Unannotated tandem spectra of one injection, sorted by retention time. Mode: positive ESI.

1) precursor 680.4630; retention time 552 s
680.4626	100
622.0275	80
623.0421	11
169.1451	8
354.9507	8
576.9576	8
129.1016	7
334.9520	7
164.9818	7
516.2422	6
524.2467	6
568.1891	6
620.9550	6
204.1029	6
211.0235	6
477.9806	6
133.0909	6
540.0018	6
257.0369	6
482.8194	6
165.0942	5
388.9635	5
417.8239	5
306.0204	5
324.1920	5
361.1623	5
622.1376	5
149.1290	5
256.0860	5
409.8435	5
487.0841	5
558.7026	5
163.1227	5
209.0957	5
266.9373	5
335.0939	5

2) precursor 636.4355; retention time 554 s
636.4404	100
311.9690	28
93.0742	25
293.2077	20
119.0516	17
439.9676	17
247.1105	16
262.1575	16
363.1640	16
229.7633	15
225.1155	15
298.6771	15
309.0085	15
352.9494	15
445.2551	15
361.7899	14
461.2001	14
130.0485	14
168.0891	14
385.0169	14
621.5349	14
306.2187	13
254.0505	13
164.1044	13
227.0977	13
525.1166	13
200.1398	12
268.9585	12
279.9268	12
303.2094	12
391.3082	12
182.9910	12
235.1167	12
398.8329	12
476.2838	12
610.3431	12

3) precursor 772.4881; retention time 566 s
772.4916	100
130.0508	8
185.1166	7
133.0863	7
433.2123	7
722.9227	6
209.0353	6
587.1897	6
245.0518	5
328.2104	5
743.3643	5
331.1673	5
434.7905	5
418.8772	5
493.0439	4
494.4489	4
553.2360	4
119.0450	4
505.8143	4
616.3655	4
764.1678	4
188.0661	4
204.0859	4
352.0310	4
385.1534	4
444.9572	4
527.2009	4
575.9932	4
578.8408	4
751.1204	4
283.1395	4
362.9669	4
427.9806	4
539.7657	4
541.2404	4
619.2170	4

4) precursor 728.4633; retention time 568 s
728.4611	100
539.2808	10
363.8918	10
341.1080	10
121.0908	9
245.1390	9
155.0777	9
202.1052	9
186.0863	9
509.9457	8
725.1161	8
371.1609	8
694.3629	8
549.0674	8
517.8788	8
615.0037	8
274.1682	8
303.0501	8
177.1093	7
216.1348	7
344.9969	7
370.8660	7
406.1886	7
341.2623	7
485.1726	7
579.1326	7
434.2309	7
711.2886	7
139.0701	7
121.0668	7
216.0880	7
400.0130	7
412.1492	7
521.1509	7
545.8156	7
219.0707	6

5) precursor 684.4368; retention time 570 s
684.4384	100
622.0272	57
623.0350	10
169.0856	8
622.0953	7
351.9341	7
259.1113	6
419.2323	6
399.0672	6
603.9984	5
147.0810	5
302.0680	5
479.0694	5
260.8650	5
288.9978	5
404.0397	5
478.8040	5
540.0035	5
619.2815	5
680.0502	5
680.9683	5
156.9504	5
271.1543	5
383.1154	5
639.0508	5
371.9620	4
212.9110	4
230.1281	4
331.9530	4
371.1572	4
557.2801	4
682.1310	4
245.1235	4
364.2448	4
477.8994	4
542.3281	4

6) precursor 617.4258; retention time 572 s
540.0034	100
558.0117	77
455.9832	56
353.9578	45
393.9725	45
475.9924	38
395.9881	36
331.9588	32
247.2087	31
291.2294	27
477.9818	27
89.0464	26
185.1655	26
252.9332	26
165.0892	25
413.9735	25
319.9496	24
371.9792	24
309.0857	23
411.9691	23
415.9699	22
457.9771	22
431.9969	20
229.9293	20
274.9362	19
440.2392	19
187.8755	19
248.9757	19
291.9440	19
361.9377	19
392.0103	19
427.0232	19
100.0006	18
149.1000	18
183.1714	18
191.0365	18

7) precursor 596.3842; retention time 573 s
596.3825	100
138.0533	14
166.0921	6
103.0578	6
168.0866	6
142.0592	6
469.2397	5
300.2979	5
470.2542	5
188.0663	5
306.8942	5
385.9344	4
429.0963	4
302.1407	4
351.9864	4
498.2987	4
180.1084	4
243.1121	4
427.2366	4
273.1717	4
375.9263	4
387.0055	4
183.0933	4
303.1265	4
307.9889	4
194.9948	4
271.1524	4
280.1365	4
301.2807	4
397.7933	4
455.2756	4
509.2628	4
319.2172	4
431.0839	4
168.0608	4
287.0525	4

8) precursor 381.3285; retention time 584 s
381.3271	100
129.0465	41
363.3141	23
111.0386	18
365.2973	17
145.0395	15
131.0467	13
122.9137	12
112.0378	12
100.0224	11
123.0857	11
95.0061	11
116.9758	11
180.0416	10
155.0654	10
123.0702	10
234.1177	9
347.2891	9
259.8479	8
113.0186	8
128.9872	8
245.2293	8
363.1412	8
147.0481	8
171.9989	8
134.9762	7
127.0350	7
238.0250	7
135.1217	7
152.9852	7
187.9762	7
366.3025	7
161.0596	6
167.1032	6
195.1169	6
338.3886	6

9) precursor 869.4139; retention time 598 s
552.4979	100
486.1794	52
553.5002	44
162.0761	33
324.1261	27
245.2271	23
456.1967	23
294.1187	22
262.2455	22
163.0714	21
618.2437	20
125.0858	20
298.2904	19
280.2740	19
261.0317	19
598.1422	17
289.1128	17
133.0512	17
555.5100	16
259.0986	16
468.2169	15
306.1193	15
325.1331	15
419.0687	14
435.8901	14
298.2666	14
126.0527	13
185.9779	13
552.4228	13
554.5184	13
288.1038	13
594.6819	13
811.8120	13
145.0483	12
225.2349	12
474.7751	12

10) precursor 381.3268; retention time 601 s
381.3278	100
363.3148	34
129.0475	29
111.0376	26
145.0409	18
364.3215	15
185.0300	14
127.0307	11
242.0729	11
365.2949	11
271.9308	10
130.0439	10
95.0042	10
100.0383	10
163.1100	9
365.3309	8
129.0144	8
272.9548	8
366.2854	8
309.2428	8
297.2322	8
332.0508	7
367.3022	7
352.0348	7
361.1624	7
210.9918	7
232.0899	7
330.0538	7
340.0587	7
111.9452	7
150.0483	7
348.3141	7
203.1043	7
359.2378	7
131.0299	7
165.1044	7

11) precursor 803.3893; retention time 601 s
552.4962	100
162.0753	76
553.5011	51
486.1753	30
324.1254	29
298.2735	28
554.5024	26
144.0669	22
97.0266	22
141.1010	21
164.0688	17
294.1142	16
98.0595	16
799.4857	16
145.0574	16
619.2391	16
760.1909	15
325.1279	15
618.2092	14
598.1335	14
588.0526	13
96.0439	12
186.0403	12
288.1242	12
115.0399	12
126.0572	11
200.0864	11
556.2145	11
517.4808	11
534.4988	11
261.0866	11
272.9219	11
133.1001	10
326.1138	10
508.0215	10
599.1218	10

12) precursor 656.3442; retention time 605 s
261.0369	100
552.5013	88
162.0766	62
553.5013	49
280.2626	42
298.2714	26
144.0670	24
127.0403	18
163.0783	17
203.0517	16
552.6204	16
98.9178	15
296.2479	14
622.0435	14
163.0541	14
262.0367	14
554.5165	14
598.1326	14
98.9831	13
534.4966	13
109.0277	11
133.1005	11
135.0131	11
262.2520	11
299.2787	11
130.0508	11
181.0266	11
321.9262	11
156.1368	10
466.0980	10
115.0441	10
518.4808	10
535.4929	10
145.0517	10
177.1029	10
283.2432	10

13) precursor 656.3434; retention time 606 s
552.4965	100
261.0356	60
162.0760	52
553.4971	36
298.2725	28
280.2644	17
163.0774	14
262.2542	13
144.0639	12
598.1458	12
554.5106	10
263.2542	9
109.0304	7
534.4957	7
262.0412	7
635.2807	7
535.4875	6
133.0996	6
299.2737	6
137.1330	6
98.9820	6
164.0828	6
281.2590	5
145.0482	5
115.0462	5
163.1455	5
245.2254	5
555.5198	5
85.0341	4
137.0934	4
391.0672	4
159.1600	4
326.2758	4
636.2909	4
536.4886	4
580.2203	4

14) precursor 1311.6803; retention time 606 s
552.4974	100
553.5005	41
261.0373	21
598.1338	21
1149.6249	15
1311.6848	14
1150.6345	13
162.0758	12
760.1844	10
554.5044	6
1151.6422	5
298.2741	4

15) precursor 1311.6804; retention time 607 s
552.4970	100
553.4975	32
261.0364	26
1149.6328	22
162.0766	19
598.1369	18
1150.6470	13
1311.6930	10
760.1938	9
437.0643	8
554.5039	7
599.1381	6
1151.6578	5
306.1164	5
314.2640	5
812.5641	5
338.1019	4
99.0504	4
365.0961	4
1151.6145	4
534.4884	4

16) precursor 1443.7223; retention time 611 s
456.1709	100
324.1287	71
552.4962	70
162.0736	51
1443.7277	35
457.1691	31
892.2401	31
294.1193	23
598.1293	22
553.5059	20
761.1816	18
325.1305	16
760.1868	15
1149.6364	13
893.2362	13
598.1655	12
276.1095	12
420.1472	12
554.4983	11
133.9363	10
324.1919	10
326.9737	10
1311.7115	10
280.2594	9
456.2907	9
261.0375	9
500.1620	9
1136.6523	8
163.0845	8
552.8102	8
163.0566	8
432.8067	8
895.3627	8
1079.4585	8
144.0644	8
812.5375	8

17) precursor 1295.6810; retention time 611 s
536.5035	100
537.5078	33
598.1343	26
1133.6350	18
760.1903	16
261.0358	16
162.0748	15
1295.6909	14
1134.6405	7
298.2746	6
437.0721	6
538.5060	5
761.1838	5
599.1429	5
163.0789	4

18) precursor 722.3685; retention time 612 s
552.4960	100
162.0779	83
261.0357	78
324.1277	63
553.5020	46
298.2735	46
258.0927	39
163.0770	38
456.1649	38
126.0549	37
622.0193	32
457.1667	27
534.4840	21
144.0680	20
95.0875	19
276.1095	19
280.2589	18
325.1341	18
328.2896	18
90.0567	17
294.1157	17
306.1185	17
536.4907	16
120.0799	16
554.5096	16
281.2654	16
212.9747	15
159.0246	14
102.0951	14
184.0656	14
271.0789	14
299.2751	14
164.1961	14
177.0235	14
514.3598	14
243.1537	13

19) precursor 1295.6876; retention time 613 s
536.5003	100
537.5062	77
598.1374	33
261.0357	30
162.0746	24
760.1907	20
538.5073	17
1133.6377	16
1134.6365	15
1295.6937	10
324.1255	10
298.2734	9
437.0705	8
599.1561	6
600.1464	6
1134.5288	6
1135.6262	6
601.1431	6
263.0468	6
173.0541	5
536.5797	5
761.2050	5
1134.4149	5
221.1416	5
163.0922	5
365.1020	5
280.2596	5
534.8848	5
539.5150	5
1177.4414	5
306.1219	4
555.5112	4
222.0739	4
439.0907	4
156.9454	4
262.0371	4

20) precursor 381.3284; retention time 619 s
381.3300	100
363.3155	20
365.3050	18
129.0467	16
119.0320	15
113.0143	15
193.1223	15
366.2891	14
131.0299	12
139.0490	12
124.0914	11
165.9537	10
326.3327	10
210.0022	10
145.0463	10
148.0843	10
179.9508	9
150.0682	9
245.0922	9
262.9565	9
153.0614	9
331.9746	9
366.2434	9
203.0504	9
209.8956	9
217.1180	9
101.0251	8
175.1134	8
175.1423	8
357.2544	8
199.9485	8
314.8448	8
336.9381	8
174.9713	8
247.9425	8
145.0010	7

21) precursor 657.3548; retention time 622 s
639.3179	100
369.1794	72
611.3294	60
554.5128	47
243.1536	38
162.0744	36
555.5070	34
370.1850	32
261.0396	29
605.2399	28
455.1493	28
433.1547	27
181.0272	26
253.1302	26
583.2498	25
271.1431	25
147.1179	24
282.2736	24
127.0447	23
95.1088	22
612.3316	22
133.0985	22
144.0782	20
654.2959	20
640.3231	19
96.0438	17
613.3210	16
179.0676	15
335.2174	15
453.9946	15
109.0961	15
300.2836	15
385.9418	15
135.1155	14
233.2209	14
378.0981	14

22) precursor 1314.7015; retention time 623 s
554.5090	100
598.1364	27
555.5126	22
1151.6411	22
325.1268	19
552.4899	17
162.0720	14
760.1951	14
261.0431	12
1152.6904	12
126.0548	11
924.6621	11
662.3161	10
366.3307	10
124.0847	9
1137.9125	9
541.3232	9
172.8970	9
570.4659	9
782.2241	9
1153.6636	9
731.5872	8
1247.6113	8
1312.7021	8
133.0885	8
1184.5536	8
300.2886	8
380.1086	8
952.5303	8
307.2003	7
622.1293	7
852.8400	7
1143.2107	7
135.0546	7
325.1017	7
848.8381	7

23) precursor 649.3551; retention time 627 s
538.5192	100
162.0757	72
261.0366	70
300.2898	30
109.0277	28
539.5182	27
282.2762	26
437.0803	21
126.0504	17
124.1291	17
540.5223	17
84.0494	16
264.2690	14
351.0393	13
262.2495	13
144.0631	12
132.1041	12
171.0146	12
165.0874	11
516.4667	11
301.2891	11
538.6115	11
204.0802	10
239.2308	10
369.1857	10
517.4828	10
237.9452	10
262.0416	10
98.9850	10
181.0354	10
229.1428	10
432.1906	10
598.1729	10
119.0570	10
260.9484	10
411.0479	9

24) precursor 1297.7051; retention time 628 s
538.5176	100
539.5205	40
598.1367	26
261.0358	20
760.1904	14
162.0781	12
1136.6577	9
599.1418	9
1135.6484	8
1297.7069	8
540.5245	7
539.4285	7
324.1325	6
300.2854	5
419.0603	5
437.0608	5
520.5095	5
98.0338	4
133.0519	4
502.9251	4
326.1410	4
533.8873	4

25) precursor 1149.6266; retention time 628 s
552.4972	100
553.5005	44
1149.6263	18
261.0357	16
598.1369	16
162.0759	15
554.5036	9
298.2720	4

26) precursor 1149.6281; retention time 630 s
552.4978	100
553.5009	35
261.0363	15
1149.6249	15
598.1375	14
162.0760	14
554.5017	9
298.2738	4

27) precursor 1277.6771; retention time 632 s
518.4944	100
519.4952	68
598.1325	54
500.4860	46
760.1920	36
261.0378	33
162.0751	28
1115.6266	24
262.2494	23
936.5455	20
437.0682	18
760.5168	15
636.5884	14
501.4754	14
600.1370	13
1116.6093	13
365.1298	13
262.0342	12
438.0983	10
520.5012	10
324.1397	10
345.1377	10
937.5428	10
516.0439	9
155.0334	9
518.9931	9
162.7954	9
502.4987	9
792.8496	9
1098.6165	9
127.0370	8
263.2573	8
1009.9457	8
1068.0775	8
522.7306	8
905.2676	8

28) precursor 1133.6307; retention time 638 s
536.5037	100
537.5066	66
162.0754	34
261.0374	24
298.2715	17
1133.6248	17
598.1379	16
599.1472	16
538.5139	14
539.5118	9
434.8777	8
299.2773	7
144.0675	6
541.0463	6
240.2419	6
519.4874	6
623.5789	6
203.0420	5
600.1881	5
1087.3258	5
443.3231	5
164.1172	5
856.5670	5
298.3680	5
1002.6031	5
596.4237	5
598.2169	5
437.0788	5
725.2610	5
864.0144	5
538.2656	4
542.0920	4
550.0792	4
535.9109	4
714.5327	4
975.3349	4

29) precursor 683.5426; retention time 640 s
353.2655	100
354.2745	40
622.0206	19
266.9861	9
480.8117	8
187.0777	7
295.1823	7
299.0070	7
623.0305	7
645.2280	7
663.3541	7
236.0291	7
311.2705	7
366.8183	7
413.0257	7
536.9332	7
401.9361	6
428.9602	6
191.0363	6
355.0294	6
212.1428	6
299.0655	6
522.3318	6
608.5417	6
533.0562	6
387.2401	6
199.0583	6
293.1396	6
359.0795	6
473.9261	6
641.1989	6
161.1151	5
575.0298	5
558.0248	5

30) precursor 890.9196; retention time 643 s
552.4980	100
138.0540	40
366.1340	40
204.0875	36
553.5001	32
186.0774	20
168.0657	19
205.0894	17
126.0532	12
245.2211	12
640.1545	11
554.5115	10
91.0395	9
272.0589	9
187.0832	9
97.0305	9
812.8549	8
144.0638	8
314.2738	8
261.0359	8
263.2578	7
359.1966	7
139.0620	7
169.0739	7
203.0647	7
101.0272	7
219.2063	7
802.2224	6
529.2014	6
676.3793	6
528.2033	6
538.0261	6
802.1846	6
117.9564	6
209.0929	6
233.2243	6

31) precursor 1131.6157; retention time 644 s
534.4866	100
535.4901	45
516.4780	40
598.1434	31
162.0759	29
261.0366	28
262.2544	23
952.5353	19
1131.6230	19
517.4760	17
536.4987	17
953.5375	13
82.0701	9
776.5049	8
263.2562	8
245.2320	7
599.1457	7
777.5116	7
536.0358	7
164.0664	6
144.0737	6
778.5172	6
437.0631	6
518.4780	6
835.1661	6
600.1400	6
98.9812	6
156.9431	6
145.0635	6
526.9916	6
876.6799	5
162.0505	5
292.2590	5
954.5303	5
81.0896	5
262.0484	5

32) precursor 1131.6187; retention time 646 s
534.4874	100
516.4749	62
535.4897	53
261.0379	40
162.0752	35
1131.6194	34
598.1394	33
262.2519	32
517.4769	26
952.5325	12
263.2580	11
599.1375	10
776.5078	9
777.5131	8
536.4937	7
953.5391	7
245.2241	6
262.0392	5
518.4800	5
338.1056	4

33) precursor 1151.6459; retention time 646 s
554.5137	100
555.5174	33
1151.6426	22
261.0368	16
162.0764	16
598.1376	13
556.5206	7

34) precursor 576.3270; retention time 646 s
261.0374	100
554.5141	96
162.0764	92
282.2773	43
300.2892	41
555.5200	34
264.2699	28
144.0651	27
98.9875	23
85.0324	22
536.5010	21
283.2772	19
552.4837	18
163.0631	18
127.0408	17
537.5057	15
301.2982	13
110.0328	12
265.2661	12
81.0412	11
94.0763	11
262.0381	11
109.0282	11
266.2542	10
508.4998	10
97.0305	10
460.0781	10
556.5189	9
159.1125	9
126.0535	9
264.9854	9
552.8203	9
145.0494	8
261.0900	8
159.0248	8
270.2762	8

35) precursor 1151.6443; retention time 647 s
554.5131	100
555.5158	39
1151.6410	18
598.1404	17
162.0763	16
261.0360	15
556.5179	11
300.2884	7
536.5020	5
282.2784	4
437.0677	4

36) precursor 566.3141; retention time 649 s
262.2523	100
263.2549	31
516.4763	28
162.0772	19
261.0364	18
517.4795	16
292.2625	8
518.4825	7
245.2229	6
144.0647	6
486.4641	6
133.0986	6
534.4888	5
97.0279	5
499.4702	5
264.2624	5
296.2610	5
127.0400	4
498.4665	4
107.0848	4

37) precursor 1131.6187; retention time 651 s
534.4871	100
516.4764	51
535.4902	40
261.0367	33
262.2525	32
598.1357	29
162.0760	28
1131.6182	23
517.4808	21
952.5372	14
263.2548	8
536.4915	8
953.5429	8
599.1409	7
776.5051	7
245.2251	5
518.4830	4

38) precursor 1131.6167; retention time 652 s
534.4874	100
516.4755	52
535.4904	41
261.0367	35
262.2529	31
162.0759	27
598.1357	23
517.4800	23
1131.6211	23
952.5392	11
263.2551	9
536.4901	8
776.5085	7
953.5439	6
245.2251	5
599.1393	5

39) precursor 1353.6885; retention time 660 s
552.4981	100
553.4984	45
204.0830	26
554.5063	13
186.0761	13
552.0429	10
989.5710	10
640.1434	10
552.6070	9
260.9549	7
1096.9128	7
1191.6726	7
298.2710	6
534.4799	6
1192.6434	6
590.9782	6
854.4618	6
880.4744	6
159.9890	6
365.1380	6
366.1561	6
261.0421	5
728.5400	5
812.5352	5
1198.0334	5
241.0809	5
815.7198	5
988.5209	5
994.3789	5
168.0622	5
563.3463	5
959.8295	5
212.2703	5
552.4366	5
928.2338	5
126.0482	5

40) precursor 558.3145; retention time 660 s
262.2529	100
500.4805	28
162.0747	18
261.0324	14
109.0298	14
263.2590	14
501.4879	12
256.2627	11
144.0659	11
98.0634	8
163.0771	8
518.4907	8
81.0358	7
163.0593	6
245.2159	6
127.0393	6
503.2063	6
243.9668	6
142.0877	5
322.0334	5
126.0572	5
132.9946	5
101.0211	5
148.1255	5
281.2677	5
106.0831	5
133.1012	5
462.4052	5
500.3246	5
219.9959	5
259.1305	5
262.0932	5
107.0828	4
126.0750	4
206.1933	4
264.2608	4

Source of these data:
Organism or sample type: Solanum tuberosum
Instrument: maXis Impact
Sample: method: C18 reversed-phase, positive polarity, maXis Impact; treatment: Baked; strain: Mountain Rose; material: potato tuber; flesh color: Red
Title: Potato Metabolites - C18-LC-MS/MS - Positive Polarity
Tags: Potato metabolites
Repository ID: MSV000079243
